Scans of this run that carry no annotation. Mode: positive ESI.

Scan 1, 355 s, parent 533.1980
# MZ,Int.
105.0325,179
163.0744,156
179.0023,22
197.0101,22
301.0387,23
341.0710,25
362.1264,1000
363.1287,94
364.1234,21
381.0999,27
399.1117,43
503.1366,263
504.1385,76

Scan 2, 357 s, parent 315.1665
# MZ,Int.
105.0323,120
106.0359,23
109.0626,21
131.0843,20
149.0581,578
150.0612,64
151.1124,23
175.0105,108
176.0072,22
179.1707,27
193.1629,21
206.8884,25
218.1239,22
223.1323,23
233.2224,45
243.1697,22
244.0821,21
261.2183,22
276.1842,23
277.2174,27
278.1371,21
278.2133,22
279.2278,22
279.2523,21
287.1346,25
313.1718,24
313.3058,21
315.1687,1000

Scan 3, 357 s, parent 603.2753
# MZ,Int.
105.0318,58
106.0359,87
133.0584,48
153.0303,222
183.0906,46
188.0140,54
205.1306,48
216.0675,48
228.1404,50
255.1698,48
259.1547,44
293.1858,338
295.1815,71
303.1488,50
310.2201,52
311.0506,42
315.1669,174
337.1047,62
365.1342,249
366.1405,77
383.2847,42
425.2109,42
516.3579,48
567.2823,50
579.7902,50
587.2997,112
588.3057,48
603.2751,1000

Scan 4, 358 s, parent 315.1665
# MZ,Int.
101.0594,40
105.0314,203
106.0379,40
107.0866,38
129.0527,42
135.1165,40
139.1418,42
149.0590,985
149.1246,45
150.0600,107
155.1421,40
159.0135,38
167.1135,42
168.0801,45
175.0120,123
176.1417,38
177.0877,74
178.0705,43
185.0055,49
193.0220,63
219.2086,56
227.1055,40
261.2170,54
263.2292,40
297.2549,45
313.2245,45
313.2775,45
315.1675,1000

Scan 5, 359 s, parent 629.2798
# MZ,Int.
79.9532,80
91.0512,84
99.0844,80
132.0512,84
133.0847,87
157.0398,91
175.1194,109
185.0894,91
185.1326,84
209.1507,102
215.1361,84
259.1454,87
284.1005,87
287.1379,84
317.1791,84
319.2208,131
327.1086,87
328.2242,91
337.1028,1000
338.1041,215
339.1100,120
365.1346,109
395.2086,84
439.2764,95
579.3497,87
622.4232,105
627.3198,135
627.3873,149

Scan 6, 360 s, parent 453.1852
# MZ,Int.
105.0330,206
111.0447,42
115.0755,267
121.0631,37
123.0437,47
123.1193,32
131.0889,33
145.1193,33
147.1212,33
147.9882,32
155.1100,37
156.0672,33
177.0896,1000
178.0953,145
222.1326,34
255.1587,44
277.2128,46
279.2391,32
283.1698,34
295.0688,75
309.1915,32
315.1788,178
317.1902,84
377.1892,103
387.2378,33
405.1436,33
405.1716,41
453.1877,913

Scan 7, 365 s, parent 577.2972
# MZ,Int.
101.0583,15
105.0328,207
106.0358,19
111.0426,82
123.0427,35
177.0899,710
178.0940,76
201.1123,19
255.1577,32
377.1949,69
378.2020,30
577.2999,1000

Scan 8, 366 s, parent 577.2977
# MZ,Int.
105.0328,216
106.0340,19
111.0427,78
123.0418,48
177.0903,776
178.0924,131
255.1584,31
365.1353,18
377.1934,69
378.1971,22
577.3000,1000

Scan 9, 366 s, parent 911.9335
# MZ,Int.
177.0918,49
273.1674,34
281.1000,35
317.1327,1000
318.1343,72
319.1302,31
401.2166,28
457.1743,87
458.1772,27
614.2838,534
614.7853,407
615.2872,144
615.7872,47
908.5189,25
909.5240,27

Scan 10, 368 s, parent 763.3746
# MZ,Int.
146.9803,67
221.0540,52
275.0804,22
321.1438,51
365.1335,129
366.1365,30
421.2315,1000
422.2340,217
423.2361,34
437.0817,23
457.1728,27
465.2247,64
465.7277,30
466.2260,30

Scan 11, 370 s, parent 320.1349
# MZ,Int.
105.0295,245
119.0850,141
129.0573,130
157.1196,109
160.9884,114
171.1302,130
177.0885,201
179.0988,109
181.1160,103
205.1163,109
211.1684,136
212.9605,114
218.1445,120
239.0454,114
243.0861,136
245.2358,163
255.1222,103
264.2367,109
276.0818,103
277.1499,120
281.2438,228
287.1852,136
301.1203,109
305.2363,163
306.1679,168
318.1207,114
318.2057,147
320.1374,1000

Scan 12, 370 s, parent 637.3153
# MZ,Int.
95.0845,14
111.0440,13
125.0941,13
184.0715,16
293.1320,14
304.1085,14
327.1447,14
337.1032,101
337.1989,26
338.1051,23
338.1752,20
365.1327,34
367.2414,26
423.2167,20
459.1819,14
481.2886,14
539.2770,14
605.3718,18
617.3961,15
618.3408,14
632.3752,14
634.2725,19
634.3661,33
635.3331,30
635.3568,14
635.3666,19
635.4449,22
637.3181,1000

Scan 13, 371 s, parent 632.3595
# MZ,Int.
109.1000,155
111.0428,331
129.0529,582
177.0868,175
179.0829,116
201.1172,275
202.1064,116
215.1255,223
221.0782,135
289.1461,127
319.1956,135
337.1028,625
337.2014,255
338.1085,135
340.1010,104
351.1760,120
365.1350,120
389.0004,100
433.2181,104
467.3078,104
479.8199,116
532.2821,124
543.2872,279
615.3355,1000
616.3403,371
617.3423,267
625.8476,112
632.3624,992

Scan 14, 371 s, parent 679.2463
# MZ,Int.
98.9816,26
105.0328,31
109.0647,36
109.1041,34
135.0449,30
137.0974,30
148.0825,27
177.0877,30
217.1501,27
226.1389,29
250.0791,30
301.2100,42
317.2490,26
335.1328,38
336.2548,42
337.1025,399
338.1062,86
363.1579,26
365.1339,1000
366.1383,206
367.1388,58
367.2446,86
368.2435,39
387.1785,62
388.1796,31
507.3441,26
659.5234,29
677.4910,30

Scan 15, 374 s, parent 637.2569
# MZ,Int.
123.0412,61
151.0295,43
176.0284,41
185.1489,41
211.1452,53
221.0789,79
227.1026,53
258.1351,48
267.1403,44
279.0032,41
299.0057,41
321.1046,53
323.1510,41
333.2138,43
335.1223,69
336.1238,59
337.1038,120
338.1071,77
365.1355,76
367.2359,67
377.2174,43
389.3141,51
401.3149,41
461.3587,49
634.2841,79
634.9626,51
635.4323,197
637.2620,1000

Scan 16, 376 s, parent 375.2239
# MZ,Int.
105.0305,46
109.0978,17
112.9670,17
131.0774,16
140.1167,16
147.0753,16
147.1187,19
149.0227,18
163.0749,15
171.0990,25
177.0896,247
178.0944,26
179.0695,17
183.0990,19
195.1686,19
210.1583,16
218.1003,19
235.0696,200
236.0812,35
245.1233,31
252.1142,19
255.1578,30
264.2463,15
279.0363,19
373.1583,16
373.2351,16
373.2868,17
375.2257,1000

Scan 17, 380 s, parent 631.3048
# MZ,Int.
101.0574,39
105.0338,74
120.0491,73
129.0617,39
146.1077,36
158.0880,40
177.0907,46
191.1055,107
192.1103,79
221.1440,37
223.1649,45
227.1206,36
253.1571,36
273.1634,36
319.2219,93
333.2078,48
337.1029,243
338.1043,82
353.7201,40
383.2146,37
391.2622,37
403.2129,40
423.3066,45
455.2537,39
568.6469,46
617.4057,49
629.5184,37
631.3077,1000

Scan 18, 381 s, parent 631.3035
# MZ,Int.
109.0273,80
111.0440,172
119.0474,80
133.0882,84
149.1077,91
157.1008,99
163.0407,91
177.0891,88
188.0985,106
227.1316,91
241.2181,95
267.1696,91
284.1542,80
313.1791,84
319.2239,449
320.2292,91
335.1246,336
337.1039,328
409.2685,146
427.2714,102
437.3452,88
457.6579,88
471.3479,84
488.1915,91
545.2540,84
563.3400,91
597.3905,95
631.3078,1000

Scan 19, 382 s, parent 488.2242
# MZ,Int.
105.0323,248
111.0419,33
111.1194,39
123.0423,55
147.0826,72
149.0582,1000
149.1070,39
150.0647,140
151.0782,34
155.1000,30
171.0886,30
177.0898,593
178.0914,110
222.9749,46
249.2121,33
255.1539,33
349.1637,182
350.1682,114
383.1537,42
401.1834,47
408.3351,31
419.1777,39
424.1785,50
437.1844,33
442.1965,59
469.3471,42
485.3424,52
488.2312,165

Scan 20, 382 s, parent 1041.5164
# MZ,Int.
111.0398,90
129.0527,80
184.1035,119
201.1110,232
365.1938,74
401.2101,109
402.2346,77
421.2189,84
441.2095,125
501.2719,96
569.2476,77
570.2565,80
602.3213,84
623.3007,129
624.3101,103
745.3273,122
823.4119,93
824.3862,100
841.4211,132
842.4138,106
883.6165,77
1020.5228,106
1036.5980,103
1037.5673,116
1038.5590,109
1039.4694,80
1039.6681,77
1041.5194,1000

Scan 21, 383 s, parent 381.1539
# MZ,Int.
105.0296,56
111.0417,45
119.0914,45
158.0804,49
159.0518,43
159.9683,41
165.0931,41
173.1124,43
177.0910,171
177.1405,45
201.1077,77
221.0374,52
251.1585,41
257.0653,94
257.1673,47
275.0780,249
275.2003,63
293.1284,43
317.1354,79
335.1852,43
339.1517,43
345.1978,49
349.2098,47
360.6938,43
361.0886,61
379.1504,857
379.2440,79
381.1557,1000

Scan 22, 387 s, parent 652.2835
# MZ,Int.
105.0325,262
107.0393,72
111.0425,118
123.0388,59
129.0550,61
177.0894,1000
178.0917,158
203.0260,67
229.0843,64
232.1246,64
242.1632,72
259.9109,59
267.1598,70
273.1923,70
277.0830,67
279.1028,59
301.2168,64
336.8273,61
337.1040,591
338.1052,246
353.2603,67
357.2361,61
377.1948,591
378.1980,187
483.3188,80
617.8110,64
635.2612,128
649.4406,75

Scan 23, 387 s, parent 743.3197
# MZ,Int.
96.0933,91
105.0310,91
111.0460,74
129.0572,71
145.1048,71
159.1220,68
177.0890,174
194.0924,71
201.1119,112
235.0629,68
245.1282,68
263.0841,68
365.1291,68
367.1454,68
377.1919,88
395.2758,68
401.2332,100
403.3166,74
407.2029,71
481.3496,76
486.2384,79
521.3211,74
578.3739,91
703.4376,71
728.5476,74
729.5296,74
741.4408,141
743.3237,1000

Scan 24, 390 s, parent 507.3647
# MZ,Int.
102.0672,223
119.0264,93
121.1009,87
127.1468,87
133.0831,193
134.0878,83
163.1423,97
177.1073,113
243.1418,90
254.1450,87
273.1726,133
286.1719,103
339.7050,90
386.1625,87
415.2553,87
424.3578,187
425.3643,97
429.3172,703
437.1476,90
465.1679,97
484.1977,87
490.5356,90
497.3476,93
498.8549,243
499.3548,183
499.8565,173
501.3372,170
507.3614,1000

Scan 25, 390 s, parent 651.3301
# MZ,Int.
105.0325,48
133.0850,31
155.1019,31
175.0902,34
199.1271,47
221.1406,32
232.1338,27
237.1189,30
247.0950,25
254.1356,29
266.0853,27
307.1881,30
321.1848,33
337.1029,119
337.2509,30
338.1092,69
365.1384,31
428.2337,27
514.2865,26
615.3674,29
632.3531,34
647.4548,27
648.3776,30
648.3909,53
648.9280,42
649.3862,38
649.4414,126
651.3353,1000

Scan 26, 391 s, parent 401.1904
# MZ,Int.
93.0694,37
105.0338,61
109.0979,37
141.9893,34
152.0646,34
155.0976,42
164.1011,28
165.0933,35
177.0885,83
178.0890,37
188.9995,29
201.1071,35
217.1678,37
252.0954,35
258.1767,28
259.0016,45
296.2960,34
299.1613,35
335.9669,29
355.1575,28
355.2961,31
361.1890,28
381.1897,37
381.2596,34
383.8689,32
398.2820,26
399.3039,253
401.1909,1000

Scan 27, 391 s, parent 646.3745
# MZ,Int.
105.0331,87
111.0428,191
120.0633,97
129.0542,130
149.0567,100
208.1457,100
221.1359,141
289.1326,110
293.1661,90
323.2347,90
337.1042,120
353.2156,107
365.1342,164
366.1411,124
415.2625,87
459.2735,120
483.3146,87
543.2709,130
546.8419,134
604.2522,104
629.3524,987
630.3564,338
631.3732,100
637.9474,100
638.4473,87
639.4393,87
644.4965,161
646.3759,1000

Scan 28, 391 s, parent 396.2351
# MZ,Int.
105.0324,251
119.0828,59
123.0429,92
129.0552,59
155.0085,56
177.0903,1000
178.0910,115
184.9975,66
195.1202,107
196.1241,64
198.0904,51
218.1181,51
219.2058,64
221.1381,51
223.1680,51
227.0877,54
227.1476,51
237.2230,51
257.1741,240
277.1235,59
293.2172,54
324.1919,74
333.2711,54
359.2005,59
367.1456,69
377.3247,361
378.3287,97
379.3365,54

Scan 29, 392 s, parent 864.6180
# MZ,Int.
117.0909,58
121.1003,58
123.1215,61
129.0645,61
133.0837,95
177.1048,66
186.0347,63
253.0149,56
265.1425,58
271.1555,63
291.1612,56
316.2831,71
347.0217,56
394.2372,74
443.2610,58
541.3430,56
565.3286,58
588.2708,69
598.6305,58
677.2356,58
680.2864,56
738.8476,63
795.6765,56
805.3348,58
847.5938,103
849.6022,79
861.6093,111
864.6234,1000

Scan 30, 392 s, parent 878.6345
# MZ,Int.
105.0331,60
109.1021,65
117.0715,60
169.9619,60
218.1181,57
241.2082,70
253.1034,57
267.1631,57
276.1447,57
289.1123,75
344.1241,60
387.2340,55
412.2397,62
417.2095,55
505.2372,57
523.2980,60
533.3102,55
539.2679,60
540.9591,57
556.9127,60
638.8212,62
665.3519,60
674.6718,57
701.3900,60
781.5123,73
844.5853,57
861.6107,105
878.6367,1000

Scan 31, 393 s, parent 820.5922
# MZ,Int.
107.0846,22
121.0981,25
133.0868,45
142.0604,24
175.0722,23
177.1103,33
208.1285,26
257.2484,31
265.1565,25
301.2705,40
365.1373,31
366.2166,24
438.3271,22
453.2538,23
469.8815,22
473.2577,22
511.3015,32
561.3647,23
626.3252,22
640.8729,28
657.4164,27
683.8691,24
803.5671,75
804.5674,85
817.4622,23
817.5916,43
818.5854,40
820.5967,1000

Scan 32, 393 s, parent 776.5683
# MZ,Int.
133.0840,40
147.0320,17
161.1166,22
177.1106,77
179.0935,14
221.1373,32
223.1501,14
257.2433,23
265.1618,56
266.1708,14
271.2635,15
301.2731,35
353.2149,23
365.1311,15
372.1875,14
383.2692,14
397.2366,18
408.8617,17
591.3582,15
601.3283,14
618.9631,14
707.4973,16
759.5430,81
760.5457,50
761.5466,17
773.5659,27
774.5720,22
776.5714,1000

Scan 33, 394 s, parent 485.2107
# MZ,Int.
105.0316,252
133.0845,211
141.0880,80
141.1131,110
163.0737,196
164.0821,71
166.0896,83
167.0995,74
177.1102,261
183.2035,71
199.1237,77
221.1358,178
222.1473,74
225.0760,80
271.2644,110
283.1745,237
284.1791,71
309.1920,71
315.2724,74
319.2279,77
359.2493,83
363.1837,169
465.3782,243
466.3819,202
467.3771,107
482.4041,136
483.3951,145
485.2131,1000

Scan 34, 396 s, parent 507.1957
# MZ,Int.
105.0321,112
111.0440,10
113.1299,11
127.1439,11
133.0849,27
163.0748,39
164.0742,26
177.1105,47
178.1171,12
188.1046,13
195.1187,17
199.1226,16
210.1131,13
221.1401,20
239.1468,10
243.1481,11
265.1683,11
271.2635,9
315.2902,20
327.1976,17
344.8620,8
406.2507,14
406.7458,9
414.7596,14
457.1773,8
504.7852,11
505.3002,17
507.1978,1000

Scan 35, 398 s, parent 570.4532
# MZ,Int.
133.0851,68
177.0895,21
177.1098,48
183.2110,42
221.1354,41
223.1560,25
227.2368,38
229.1410,26
265.1637,57
267.1793,23
271.2623,56
273.1717,24
283.1724,52
310.1850,25
315.2889,73
353.2135,25
371.2260,228
372.2267,34
373.2333,23
464.1997,28
509.4028,30
551.4069,23
553.4305,616
554.4344,159
555.4321,79
568.2812,37
568.7804,93
570.4553,1000

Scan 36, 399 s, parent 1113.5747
# MZ,Int.
101.0572,24
111.0423,39
129.0515,30
130.0665,26
137.0950,24
141.0692,28
158.0980,25
201.1118,82
202.1134,36
255.1539,32
337.2617,32
402.2247,37
442.2118,35
473.2677,40
474.2701,36
495.2521,29
623.3014,34
641.3061,66
673.3810,43
695.3556,94
696.3677,26
841.4112,117
842.4253,38
895.4569,45
1001.5132,27
1109.6215,61
1110.6270,61
1113.5789,1000

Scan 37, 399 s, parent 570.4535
# MZ,Int.
115.0538,24
133.0865,160
177.1116,141
178.1124,31
179.0828,25
219.1152,29
221.1375,130
222.1473,33
227.2341,38
243.1449,37
265.1629,29
271.2604,57
315.2904,67
327.1968,39
353.2177,24
371.2265,194
372.2304,34
392.2302,24
425.2559,28
437.7652,27
465.3788,26
472.2895,29
534.3665,27
553.4280,651
554.4329,233
555.4365,112
568.7897,26
570.4559,1000

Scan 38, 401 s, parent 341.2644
# MZ,Int.
93.0598,14
105.0316,70
105.0693,23
106.0748,14
115.0560,14
117.0671,24
118.0756,35
129.0460,12
131.0850,21
133.1020,13
142.0936,14
146.0724,93
161.0949,506
162.0976,64
163.0739,263
163.1087,22
164.0789,28
169.1206,16
181.1026,13
205.1214,438
206.1242,95
298.2774,14
320.1915,13
323.2234,34
338.2118,18
339.2107,29
339.3152,13
341.2655,1000

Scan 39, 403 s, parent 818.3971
# MZ,Int.
101.0581,22
105.0331,57
111.0430,56
123.0444,20
129.0543,32
177.0897,220
178.0941,25
183.0997,24
201.1102,64
273.1677,34
346.1259,21
377.1945,29
403.2225,20
417.1855,36
417.6814,33
441.2078,77
442.2080,30
495.2567,45
496.2565,29
545.2371,89
599.2830,64
600.2888,32
695.3597,53
696.3688,22
745.3436,29
814.4410,27
815.4402,19
818.4010,1000

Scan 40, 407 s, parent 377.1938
# MZ,Int.
105.0326,117
106.0364,13
111.0428,24
123.0434,13
129.0545,17
133.0856,18
134.0884,7
165.0879,7
177.0904,330
178.0934,35
183.1009,29
195.1223,59
196.1246,7
201.1107,26
202.1146,8
255.1577,23
377.1950,1000

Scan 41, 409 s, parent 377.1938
# MZ,Int.
105.0329,122
106.0357,23
111.0428,38
113.1311,15
123.0433,13
129.0532,50
131.0570,9
133.0844,78
147.0635,17
151.0931,28
177.0898,355
177.1153,29
178.0935,48
183.0990,23
184.1055,19
189.0376,9
195.1213,220
196.1253,21
201.1100,44
202.1183,9
204.0953,9
215.1243,32
255.1570,34
255.1942,10
269.2067,16
341.2674,17
342.2724,14
377.1949,1000

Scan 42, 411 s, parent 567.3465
# MZ,Int.
113.1320,30
117.0887,23
127.0773,23
133.0845,135
177.1128,194
183.2074,79
214.2302,24
221.1387,96
223.1545,24
229.0933,24
265.1652,75
271.2612,96
309.1920,38
315.2882,52
318.2057,24
327.2006,54
328.2062,31
331.1636,38
371.2262,499
372.2264,77
377.3258,27
384.1852,26
433.1889,25
509.4041,32
553.4285,991
554.4323,105
565.3569,26
567.3497,1000

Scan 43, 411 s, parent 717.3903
# MZ,Int.
101.0593,33
109.1041,34
111.0464,37
129.0535,59
183.1003,26
201.1079,41
224.1014,31
241.0983,32
273.1688,40
355.2802,61
377.1315,23
401.2098,22
403.2048,22
422.2177,28
441.1975,29
445.2470,29
473.2711,65
474.2841,40
495.2557,155
496.2528,59
497.2589,33
513.2633,134
514.2741,37
577.2396,29
578.2398,32
681.4392,23
699.8392,25
717.3934,1000

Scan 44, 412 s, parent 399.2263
# MZ,Int.
105.0328,284
106.0360,51
155.0059,22
177.0902,1000
178.0936,150
179.0934,54
196.1234,30
201.1110,31
382.2733,24
383.1397,22

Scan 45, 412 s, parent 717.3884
# MZ,Int.
101.0587,60
111.0413,33
129.0551,50
156.0076,23
177.0903,22
183.1030,24
201.1094,63
202.1148,26
223.0968,38
241.1014,62
273.1697,27
277.2206,33
278.1370,23
313.1579,27
325.2092,23
355.2800,74
369.2514,24
441.2069,27
445.2306,42
474.2686,44
475.2806,37
495.2533,67
495.3204,23
496.2585,45
513.2621,197
514.2632,30
577.2480,27
717.3911,1000

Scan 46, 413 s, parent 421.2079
# MZ,Int.
105.0327,92
106.0379,23
107.0311,26
111.0460,23
133.0856,121
134.0891,23
138.0884,26
149.0299,26
150.0267,27
164.0781,23
177.0904,113
177.1095,56
178.0915,24
178.1209,23
179.0975,37
183.2071,25
195.1253,44
239.1475,360
240.1522,83
281.0522,161
282.0561,69
315.2830,40
377.3408,25
387.2564,87
388.2581,33
402.2153,35
419.2708,35
421.2095,1000

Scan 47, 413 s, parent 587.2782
# MZ,Int.
105.0335,123
123.0442,18
171.1015,17
177.0899,160
178.0914,27
206.0826,18
233.0068,17
249.1806,17
263.1236,26
264.1267,31
273.1675,44
277.2160,20
283.2566,18
302.1146,22
305.1360,81
377.1920,56
378.2035,30
378.6550,24
379.2070,22
413.3709,25
441.2412,18
464.2335,28
510.2632,21
545.8713,21
584.3214,39
585.2624,25
585.4246,21
587.2803,1000

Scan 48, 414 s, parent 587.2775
# MZ,Int.
106.0396,59
111.0418,79
123.0751,62
141.0667,62
163.0736,70
177.0890,126
179.0934,70
183.0985,70
207.1028,94
215.1423,65
220.0188,73
221.1349,82
222.1087,65
255.1696,73
261.1045,67
266.1921,59
281.2591,67
311.2465,67
337.1033,120
352.1474,59
378.1964,67
383.2844,62
397.2822,62
438.7514,59
509.4012,73
585.2632,440
585.5295,62
587.2806,1000

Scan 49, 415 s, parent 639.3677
# MZ,Int.
119.0805,46
121.0630,46
131.0695,52
133.0833,111
142.0768,50
157.0846,44
177.0902,48
187.1126,44
199.1690,44
201.1139,56
212.1111,54
236.1584,46
289.2709,44
323.1543,44
325.1939,115
331.2169,46
338.1116,70
353.2302,56
369.2587,48
398.9165,52
452.2127,52
456.3612,50
513.2134,46
528.3168,44
633.3900,56
637.2335,48
637.4399,68
639.3694,1000

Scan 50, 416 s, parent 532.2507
# MZ,Int.
102.9246,90
105.0335,221
105.0717,86
111.0426,94
121.0267,214
123.0451,90
150.9828,86
177.0899,1000
189.1605,90
193.0839,146
203.1391,86
205.2044,90
209.1190,94
217.1353,86
250.1889,86
255.1569,101
257.1329,86
269.0681,97
321.1358,127
325.1230,94
377.1923,300
393.1836,236
402.2231,94
449.3423,116
451.3191,105
453.3252,116
457.3215,86
530.3701,131

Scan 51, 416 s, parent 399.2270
# MZ,Int.
105.0327,191
123.0433,26
177.0900,1000
178.0944,82

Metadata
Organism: Homo sapiens
Acquired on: maXis
Run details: material: skin swab
Data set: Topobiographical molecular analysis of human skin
